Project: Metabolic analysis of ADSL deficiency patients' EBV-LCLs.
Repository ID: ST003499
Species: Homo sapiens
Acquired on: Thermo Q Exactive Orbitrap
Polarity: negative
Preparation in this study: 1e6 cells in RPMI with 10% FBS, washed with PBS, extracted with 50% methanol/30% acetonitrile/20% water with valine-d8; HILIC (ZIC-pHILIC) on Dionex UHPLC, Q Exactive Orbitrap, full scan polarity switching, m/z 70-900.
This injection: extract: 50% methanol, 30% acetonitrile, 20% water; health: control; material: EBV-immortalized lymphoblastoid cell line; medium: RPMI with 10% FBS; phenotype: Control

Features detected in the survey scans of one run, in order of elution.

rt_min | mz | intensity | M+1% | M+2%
6.60 | 223.109 | 6.8e4 | - | -
6.60 | 333.112 | 6.4e4 | - | -
6.60 | 411.090 | 6.1e4 | - | -
6.62 | 417.181 | 3.6e5 | - | -
6.62 | 328.757 | 1.9e5 | - | -
6.62 | 242.104 | 1.2e5 | - | -
6.62 | 135.026 | 1.1e5 | - | -
6.62 | 270.075 | 7.0e4 | - | -
6.62 | 183.066 | 6.1e4 | - | -
6.62 | 217.048 | 5.8e4 | - | -
6.64 | 256.060 | 4.3e5 | - | -
6.64 | 152.872 | 3.6e5 | - | -
6.64 | 419.177 | 1.1e5 | - | -
6.64 | 154.037 | 9.4e4 | - | -
6.64 | 193.091 | 6.3e4 | - | -
6.66 | 138.860 | 3.3e5 | - | -
6.66 | 384.719 | 1.2e5 | - | -
6.66 | 226.049 | 9.1e4 | - | -
6.66 | 442.678 | 8.7e4 | - | -
6.66 | 115.053 | 6.5e4 | - | -
6.66 | 347.138 | 6.0e4 | - | -
6.66 | 172.062 | 5.9e4 | - | -
6.68 | 268.801 | 5.2e5 | - | -
6.68 | 75.009 | 2.6e5 | - | -
6.68 | 386.716 | 1.2e5 | - | -
6.68 | 444.675 | 1.0e5 | - | -
6.68 | 244.119 | 9.7e4 | - | -
6.68 | 125.900 | 8.3e4 | - | -
6.68 | 185.046 | 8.2e4 | - | -
6.68 | 419.934 | 7.5e4 | - | -
6.68 | 259.059 | 7.3e4 | - | -
6.70 | 115.060 | 8.5e5 | - | -
6.70 | 324.763 | 1.2e5 | - | -
6.70 | 98.976 | 6.8e4 | - | -
6.70 | 233.103 | 5.9e4 | - | -
6.72 | 96.977 | 2.1e5 | - | -
6.72 | 258.057 | 1.4e5 | - | -
6.72 | 272.795 | 1.3e5 | - | -
6.72 | 208.083 | 9.3e4 | - | -
6.72 | 100.971 | 8.4e4 | - | -
6.72 | 226.109 | 8.1e4 | - | -
6.72 | 560.592 | 7.3e4 | - | -
6.72 | 194.997 | 7.0e4 | - | -
6.72 | 201.113 | 6.7e4 | - | -
6.72 | 422.160 | 6.1e4 | - | -
6.74 | 128.035 | 8.0e5 | - | -
6.74 | 248.973 | 7.4e5 | - | -
6.74 | 154.869 | 2.5e5 | - | -
6.74 | 162.839 | 2.1e5 | - | -
6.74 | 195.811 | 1.5e5 | - | -
6.74 | 99.926 | 1.3e5 | - | -
6.74 | 146.046 | 1.3e5 | - | -
6.74 | 160.842 | 1.2e5 | - | -
6.74 | 328.169 | 9.3e4 | - | -
6.74 | 108.902 | 7.8e4 | - | -
6.74 | 216.088 | 6.2e4 | - | -
6.76 | 273.102 | 7.2e5 | 16 | 38
6.76 | 75.009 | 2.4e5 | - | -
6.76 | 185.022 | 1.0e5 | - | -
6.79 | 188.093 | 4.4e5 | 14 | -
6.79 | 239.004 | 1.3e5 | - | -
6.79 | 330.754 | 8.5e4 | - | -
6.81 | 270.798 | 3.2e5 | - | -
6.81 | 266.804 | 3.1e5 | - | -
6.81 | 326.760 | 2.7e5 | - | -
6.81 | 479.889 | 1.1e5 | - | -
6.81 | 421.931 | 1.0e5 | - | -
6.81 | 270.899 | 1.0e5 | - | -
6.81 | 363.972 | 9.2e4 | - | -
6.81 | 316.981 | 9.2e4 | - | -
6.81 | 502.633 | 9.1e4 | - | -
6.81 | 500.636 | 8.3e4 | - | -
6.81 | 388.713 | 8.2e4 | - | -
6.81 | 446.672 | 7.3e4 | - | -
6.81 | 504.630 | 7.1e4 | - | -
6.81 | 366.977 | 6.4e4 | - | -
6.81 | 539.846 | 6.2e4 | - | -
6.83 | 212.929 | 3.3e5 | - | -
6.83 | 304.016 | 1.5e5 | - | -
6.83 | 99.970 | 1.4e5 | - | -
6.83 | 336.899 | 1.3e5 | - | -
6.83 | 234.922 | 1.2e5 | - | -
6.83 | 306.013 | 1.2e5 | - | -
6.83 | 80.975 | 8.8e4 | - | -
6.85 | 130.957 | 8.6e5 | - | -
6.85 | 268.902 | 2.3e5 | - | -
6.85 | 173.957 | 1.1e5 | - | -
6.85 | 252.942 | 1.0e5 | - | -
6.85 | 98.970 | 8.0e4 | - | -
6.87 | 287.912 | 4.0e5 | 11 | 43
6.87 | 312.909 | 2.8e5 | 32 | 42
6.87 | 98.974 | 2.1e5 | - | -
6.87 | 197.093 | 1.8e5 | - | -
6.87 | 233.924 | 1.6e5 | - | -
6.87 | 332.916 | 1.3e5 | - | -
6.87 | 154.881 | 1.2e5 | - | -
6.87 | 290.906 | 1.1e5 | - | -
6.87 | 258.921 | 8.2e4 | - | -
6.87 | 72.943 | 6.7e4 | - | -
6.87 | 276.932 | 6.5e4 | - | -
6.87 | 70.946 | 6.5e4 | - | -
6.89 | 152.884 | 3.3e5 | - | -
6.89 | 196.065 | 1.7e5 | - | -
6.89 | 132.946 | 1.4e5 | - | -
6.89 | 318.061 | 1.1e5 | - | -
6.89 | 198.954 | 1.1e5 | - | -
6.89 | 346.879 | 1.1e5 | - | -
6.89 | 361.975 | 9.9e4 | - | -
6.89 | 406.903 | 9.6e4 | - | -
6.89 | 282.085 | 9.4e4 | - | -
6.89 | 102.020 | 8.4e4 | - | -
6.89 | 311.912 | 7.9e4 | - | -
6.89 | 178.054 | 7.8e4 | - | -
6.89 | 130.889 | 6.8e4 | - | -
6.89 | 442.867 | 6.4e4 | - | -
6.89 | 144.870 | 6.2e4 | - | -
6.91 | 364.890 | 3.5e5 | 34 | 45
6.91 | 150.887 | 3.2e5 | - | -
6.91 | 174.947 | 2.3e5 | - | -
6.91 | 96.967 | 2.2e5 | - | -
6.91 | 205.075 | 1.0e5 | - | -
6.91 | 198.023 | 8.8e4 | - | -
6.91 | 119.947 | 8.4e4 | - | -
6.91 | 98.964 | 7.8e4 | - | -
6.91 | 128.892 | 7.1e4 | - | -
6.93 | 248.054 | 5.3e5 | - | -
6.93 | 330.919 | 2.6e5 | 30 | -
6.93 | 96.973 | 1.9e5 | - | -
6.93 | 96.960 | 1.3e5 | - | -
6.93 | 310.903 | 1.2e5 | - | -
6.93 | 158.082 | 1.0e5 | - | -
6.93 | 208.945 | 9.4e4 | - | -
6.93 | 88.004 | 8.8e4 | - | -
6.93 | 329.923 | 7.4e4 | - | -
6.93 | 156.078 | 7.2e4 | - | -
6.93 | 292.892 | 6.0e4 | - | -
6.95 | 208.845 | 1.5e5 | - | -
6.95 | 212.840 | 1.5e5 | - | -
6.95 | 127.015 | 6.1e4 | - | -
6.97 | 142.051 | 2.9e5 | - | -
6.97 | 132.030 | 1.5e5 | - | -
6.97 | 269.213 | 8.5e4 | - | -
6.97 | 247.041 | 7.7e4 | - | -
6.99 | 128.035 | 8.3e5 | 6 | -
6.99 | 132.954 | 4.2e5 | - | -
6.99 | 245.043 | 2.4e5 | - | -
6.99 | 85.004 | 1.5e5 | - | -
6.99 | 131.957 | 6.6e4 | - | -
6.99 | 164.072 | 6.4e4 | - | -
6.99 | 217.108 | 5.9e4 | - | -
7.01 | 111.020 | 4.6e5 | - | -
7.01 | 118.952 | 1.9e5 | - | -
7.01 | 162.041 | 1.8e5 | - | -
7.01 | 139.015 | 1.0e5 | - | -
7.01 | 153.869 | 9.2e4 | - | -
7.01 | 144.030 | 7.0e4 | - | -
7.04 | 173.829 | 7.7e5 | - | -
7.04 | 174.829 | 7.0e5 | - | -
7.04 | 129.092 | 6.9e5 | - | -
7.04 | 85.030 | 3.5e5 | - | -
7.04 | 176.826 | 2.9e5 | - | -
7.04 | 76.970 | 2.4e5 | - | -
7.04 | 174.840 | 9.6e4 | - | -
7.04 | 154.037 | 9.5e4 | - | -
7.04 | 308.996 | 6.2e4 | - | -
7.04 | 159.103 | 5.8e4 | - | -
7.06 | 224.013 | 1.0e5 | - | -
7.06 | 216.781 | 9.9e4 | - | -
7.06 | 198.892 | 9.9e4 | - | -
7.06 | 175.826 | 9.7e4 | - | -
7.06 | 200.890 | 6.9e4 | - | -
7.08 | 129.056 | 5.1e5 | - | -
7.08 | 180.926 | 2.0e5 | - | -
7.08 | 213.784 | 1.6e5 | - | -
7.08 | 246.898 | 1.3e5 | - | -
7.08 | 214.783 | 1.3e5 | - | -
7.08 | 114.936 | 1.0e5 | - | -
7.08 | 158.944 | 5.9e4 | - | -
7.10 | 115.040 | 5.5e5 | 9 | -
7.10 | 215.781 | 1.0e5 | - | -
7.10 | 286.891 | 8.3e4 | - | -
7.10 | 211.786 | 7.3e4 | - | -
7.10 | 168.078 | 6.1e4 | - | -
7.12 | 129.092 | 7.6e5 | - | -
7.12 | 111.020 | 5.5e5 | - | -
7.12 | 96.978 | 2.9e5 | - | -
7.12 | 197.808 | 1.7e5 | - | -
7.12 | 199.805 | 8.1e4 | - | -
7.12 | 243.062 | 7.3e4 | - | -
7.14 | 116.929 | 3.0e5 | - | -
7.14 | 108.022 | 7.9e4 | - | -
7.14 | 283.069 | 6.0e4 | - | -
7.16 | 95.980 | 4.1e5 | - | -
7.16 | 218.033 | 1.5e5 | - | -
7.18 | 219.207 | 5.8e4 | - | -
7.20 | 141.067 | 2.8e5 | - | -
7.20 | 223.798 | 1.9e5 | 20 | -
7.20 | 219.184 | 1.1e5 | - | -
7.20 | 187.109 | 7.2e4 | - | -
7.22 | 179.056 | 7.1e5 | 9 | -
